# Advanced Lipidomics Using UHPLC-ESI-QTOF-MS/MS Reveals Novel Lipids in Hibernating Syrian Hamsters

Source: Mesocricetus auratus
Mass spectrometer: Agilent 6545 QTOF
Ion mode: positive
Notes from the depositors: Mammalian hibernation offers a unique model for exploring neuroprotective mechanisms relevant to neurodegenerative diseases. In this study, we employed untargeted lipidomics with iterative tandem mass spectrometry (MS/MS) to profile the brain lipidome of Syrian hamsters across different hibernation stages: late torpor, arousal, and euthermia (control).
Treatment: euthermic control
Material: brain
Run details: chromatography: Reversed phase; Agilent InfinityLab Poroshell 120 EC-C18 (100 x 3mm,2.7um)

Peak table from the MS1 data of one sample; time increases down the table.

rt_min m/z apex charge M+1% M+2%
13.34 521.337 5.9e2 - - -
13.34 839.652 5.7e2 - - -
13.34 689.522 5.6e2 - - -
13.36 795.718 5.0e3 1 59 18
13.36 1014.852 1.7e3 1 43 -
13.36 810.801 1.5e3 1 59 -
13.36 956.760 1.4e3 - - -
13.36 977.778 1.2e3 1 79 -
13.36 749.641 1.0e3 - - -
13.36 188.965 7.8e2 - - -
13.36 993.751 6.9e2 - - -
13.36 760.651 6.1e2 - - -
13.36 973.735 6.1e2 - - -
13.38 754.691 2.5e3 1 53 -
13.38 172.096 9.3e2 - - -
13.38 952.808 8.4e2 - - -
13.38 778.774 5.6e2 - - -
13.39 739.692 4.1e3 1 49 -
13.39 904.890 1.9e3 1 57 -
13.39 698.665 1.3e3 - - -
13.39 703.620 1.2e3 - - -
13.39 880.796 8.9e2 1 80 -
13.39 132.139 8.3e2 - - -
13.39 1006.824 7.9e2 - - -
13.39 1006.956 7.1e2 - - -
13.39 802.638 6.1e2 - - -
13.39 673.025 6.1e2 - - -
13.41 821.734 5.3e3 1 55 -
13.41 780.707 2.3e3 - - -
13.41 131.006 2.2e3 - - -
13.41 707.702 1.9e3 1 54 26
13.41 1031.862 6.6e2 - - -
13.41 251.185 5.4e2 - - -
13.43 279.159 8.6e2 - - -
13.43 924.786 7.1e2 - - -
13.43 760.580 6.0e2 - - -
13.43 221.117 5.8e2 - - -
13.44 955.757 2.0e3 - - -
13.44 801.636 8.2e2 - - -
13.44 355.033 6.2e2 - - -
13.44 705.015 5.8e2 - - -
13.44 351.194 5.7e2 - - -
13.46 950.801 3.2e3 1 70 -
13.46 965.813 3.0e3 1 55 26
13.46 806.723 2.2e3 - - -
13.46 971.731 1.8e3 1 65 -
13.46 827.652 9.1e2 - - -
13.46 444.309 7.4e2 - - -
13.46 498.402 6.9e2 - - -
13.46 465.332 6.1e2 - - -
13.48 828.655 8.6e2 - - -
13.48 1017.847 7.2e2 - - -
13.48 700.626 6.4e2 - - -
13.49 741.654 2.1e3 1 47 -
13.49 874.771 1.9e3 - - -
13.49 811.679 1.1e3 1 63 -
13.49 832.739 9.3e2 - - -
13.49 904.727 7.0e2 - - -
13.49 367.033 6.5e2 - - -
13.49 469.316 6.0e2 - - -
13.49 710.685 5.8e2 - - -
13.49 837.695 5.5e2 - - -
13.49 864.844 5.5e2 - - -
13.51 1687.470 3.1e3 - - -
13.51 1647.445 1.8e3 1 124 -
13.51 1646.446 9.3e2 - - -
13.51 361.366 7.1e2 - - -
13.54 297.986 9.0e2 - - -
13.54 181.170 6.9e2 - - -
13.54 639.001 6.2e2 - - -
13.54 215.983 6.2e2 - - -
13.54 358.367 5.5e2 - - -
13.56 780.790 1.2e3 1 56 -
13.56 709.682 1.1e3 - - -
13.56 374.328 9.2e2 - - -
13.56 168.148 5.7e2 - - -
13.58 773.661 2.5e3 1 63 -
13.58 789.636 2.2e3 1 55 -
13.58 989.847 1.5e3 1 71 -
13.58 792.790 9.3e2 1 64 -
13.58 824.817 6.8e2 - - -
13.58 800.974 6.0e2 - - -
13.59 974.838 2.0e3 - - -
13.59 753.707 2.0e3 1 63 -
13.59 285.335 1.1e3 - - -
13.59 493.420 7.8e2 - - -
13.59 996.771 7.5e2 - - -
13.59 454.375 5.6e2 - - -
13.61 953.812 2.0e3 - - -
13.61 799.677 1.6e3 1 69 -
13.61 216.959 1.3e3 - - -
13.61 712.681 7.7e2 - - -
13.61 440.358 5.5e2 - - -
13.63 794.722 4.5e3 - - -
13.63 721.717 2.2e3 1 55 -
13.63 815.651 1.5e3 1 61 -
13.63 429.376 1.4e3 - - -
13.63 154.141 6.6e2 - - -
13.63 122.097 5.9e2 - - -
13.63 758.985 5.7e2 - - -
13.63 192.138 5.3e2 - - -
13.64 329.019 7.5e2 - - -
13.64 334.223 5.5e2 - - -
13.64 949.851 5.3e2 - - -
13.66 905.875 3.3e3 1 58 -
13.66 963.813 1.4e3 - - -
13.66 847.822 8.1e2 1 62 -
13.66 776.572 7.2e2 - - -
13.66 528.411 6.6e2 - - -
13.66 558.437 6.2e2 - - -
13.66 736.997 6.1e2 - - -
13.66 228.196 5.9e2 - - -
13.68 820.738 4.9e3 - - -
13.68 877.725 3.7e3 1 58 -
13.68 893.698 2.8e3 1 64 28
13.68 846.754 2.1e3 - - -
13.68 825.694 1.8e3 1 63 -
13.68 841.667 1.6e3 1 55 -
13.68 937.798 1.6e3 1 63 -
13.68 449.034 5.8e2 - - -
13.69 979.794 3.1e3 1 68 28
13.69 975.841 1.5e3 - - -
13.69 198.993 1.4e3 - - -
13.69 995.766 1.1e3 - - -
13.69 239.022 9.6e2 - - -
13.69 356.333 6.2e2 - - -
13.69 908.863 5.6e2 - - -
13.71 965.827 1.7e3 1 73 -
13.71 954.815 1.3e3 1 48 -
13.71 129.109 8.4e2 - - -
13.71 963.869 7.9e2 - - -
13.73 851.709 1.0e3 1 68 -
13.73 878.825 8.0e2 - - -
13.73 484.384 6.6e2 - - -
13.74 867.682 9.2e2 - - -
13.74 1019.860 8.3e2 - - -
13.74 138.092 6.3e2 - - -
13.74 936.847 5.8e2 - - -
13.76 1033.874 1.1e3 1 68 -
13.76 271.973 1.0e3 - - -
13.76 151.122 6.3e2 - - -
13.76 697.652 5.6e2 - - -
13.76 922.864 5.5e2 - - -
13.78 794.807 1.9e3 1 51 -
13.78 723.698 1.6e3 1 69 -
13.78 993.845 1.0e3 1 73 -
13.78 890.865 7.8e2 - - -
13.78 586.460 6.1e2 - - -
13.78 187.031 5.5e2 - - -
13.79 803.652 2.3e3 1 51 -
13.79 787.678 2.2e3 1 58 -
13.79 838.832 7.6e2 - - -
13.79 224.212 5.7e2 - - -
13.79 184.134 5.5e2 - - -
13.81 537.526 1.2e3 - - -
13.81 450.341 9.4e2 - - -
13.81 564.644 8.5e2 - - -
13.81 1113.950 7.9e2 1 78 -
13.81 453.166 6.6e2 - - -
13.81 639.002 6.3e2 - - -
13.81 525.016 5.7e2 - - -
13.83 726.697 2.2e3 1 33 -
13.83 731.652 1.9e3 1 59 -
13.83 435.379 1.8e3 - - -
13.83 829.667 1.6e3 1 45 -
13.83 908.830 1.2e3 1 67 -
13.83 747.626 1.1e3 1 70 -
13.83 355.368 9.4e2 - - -
13.83 481.461 5.8e2 - - -
13.84 808.739 3.6e3 - - -
13.84 834.754 2.5e3 - - -
13.84 813.693 1.6e3 1 57 -
13.84 927.809 1.5e3 1 56 -
13.84 479.405 1.2e3 - - -
13.84 855.684 1.0e3 1 68 -
13.84 549.972 6.3e2 - - -
13.84 296.295 6.2e2 - - -
13.86 839.709 1.4e3 1 52 -
13.86 932.921 1.3e3 1 77 -
13.86 400.344 1.0e3 - - -
13.86 926.800 9.4e2 - - -
13.86 337.179 7.4e2 - - -
13.86 921.860 6.6e2 - - -
13.86 947.731 6.2e2 - - -
13.86 498.400 5.7e2 - - -
13.86 773.644 5.6e2 - - -
13.86 262.982 5.5e2 - - -
13.88 967.828 5.3e3 1 60 -
13.88 876.784 4.9e3 - - -
13.88 103.956 6.4e2 - - -
13.88 392.355 5.3e2 - - -
13.89 344.228 3.0e3 - - -
13.89 735.733 1.2e3 1 51 -
13.89 117.147 8.3e2 - - -
13.89 629.502 7.1e2 - - -
13.91 948.779 1.1e3 - - -
13.91 737.713 9.8e2 - - -
13.91 931.757 9.4e2 1 61 -
13.91 964.873 7.1e2 - - -
13.91 466.370 7.1e2 - - -
